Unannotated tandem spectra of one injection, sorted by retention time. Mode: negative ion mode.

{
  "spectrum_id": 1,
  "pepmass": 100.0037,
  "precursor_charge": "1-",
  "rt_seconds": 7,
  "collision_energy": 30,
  "msms": {"55.0180": 1, "57.0336": 1, "59.0130": 1, "71.0130": 2, "72.9925": 27, "73.0288": 2, "80.9627": 1, "100.0037": 100}
}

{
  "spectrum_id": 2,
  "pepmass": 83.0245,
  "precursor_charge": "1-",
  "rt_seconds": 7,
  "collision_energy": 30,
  "msms": {"66.0089": 1, "83.0247": 100}
}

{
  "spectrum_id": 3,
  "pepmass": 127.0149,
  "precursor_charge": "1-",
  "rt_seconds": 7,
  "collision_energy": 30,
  "msms": {"53.9109": 2, "55.0182": 3, "58.0567": 2, "82.9889": 100, "83.0136": 3, "83.0502": 4, "84.0199": 4, "88.0035": 2, "90.0096": 3, "96.8667": 2, "98.9837": 3, "99.0084": 3, "99.0198": 2, "100.0034": 9, "109.0292": 2, "114.9520": 10, "127.0148": 44}
}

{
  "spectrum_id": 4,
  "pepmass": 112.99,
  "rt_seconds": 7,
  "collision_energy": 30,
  "msms": {"68.9951": 100, "84.9902": 9}
}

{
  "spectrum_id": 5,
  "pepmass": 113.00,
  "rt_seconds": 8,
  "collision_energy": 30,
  "msms": {"68.9951": 100, "84.9903": 6, "112.9993": 19}
}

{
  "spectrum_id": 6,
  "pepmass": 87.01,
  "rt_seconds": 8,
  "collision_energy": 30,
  "msms": {"60.1250": 3, "60.2004": 3, "71.4951": 4, "87.0083": 100}
}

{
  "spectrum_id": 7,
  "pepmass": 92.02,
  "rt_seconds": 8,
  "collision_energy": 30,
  "msms": {"65.0139": 100}
}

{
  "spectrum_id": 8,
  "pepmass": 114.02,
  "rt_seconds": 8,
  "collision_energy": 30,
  "msms": {"68.9951": 100, "72.0085": 3, "84.9903": 7, "96.0089": 2, "114.0197": 17}
}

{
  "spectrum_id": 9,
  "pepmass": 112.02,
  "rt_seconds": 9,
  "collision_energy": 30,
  "msms": {"68.9952": 100, "84.9905": 8}
}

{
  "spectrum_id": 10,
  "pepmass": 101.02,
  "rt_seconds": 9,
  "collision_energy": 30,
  "msms": {"57.0338": 9, "59.0129": 7, "59.8915": 4, "61.9876": 4, "65.9977": 20, "72.9925": 100, "73.0287": 28, "74.0239": 17, "101.0238": 26}
}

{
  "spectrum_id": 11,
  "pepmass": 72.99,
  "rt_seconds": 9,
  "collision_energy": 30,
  "msms": {"56.9598": 3, "72.9924": 100}
}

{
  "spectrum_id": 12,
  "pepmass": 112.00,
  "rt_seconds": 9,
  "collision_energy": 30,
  "msms": {"68.9952": 100, "84.9901": 7, "112.0037": 4}
}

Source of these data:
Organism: Zea mays
Acquired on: Thermo Q Exactive Orbitrap
Study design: Maize plants were grown under different temperature regimes (normal, hot day, hot day and hot night). Developing kernels were sampled at several days after pollination.
Sample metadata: treatment: control temperature (normal day / normal night); time: 16 days after pollination; material: Maize kernel; method: negative mode; chromatography: Reversed phase; ACE Excel 2 C18-PFP (100 x 2.1mm, 2um)
Dataset: 2014 Biotron Experiment Metabolites
Accession: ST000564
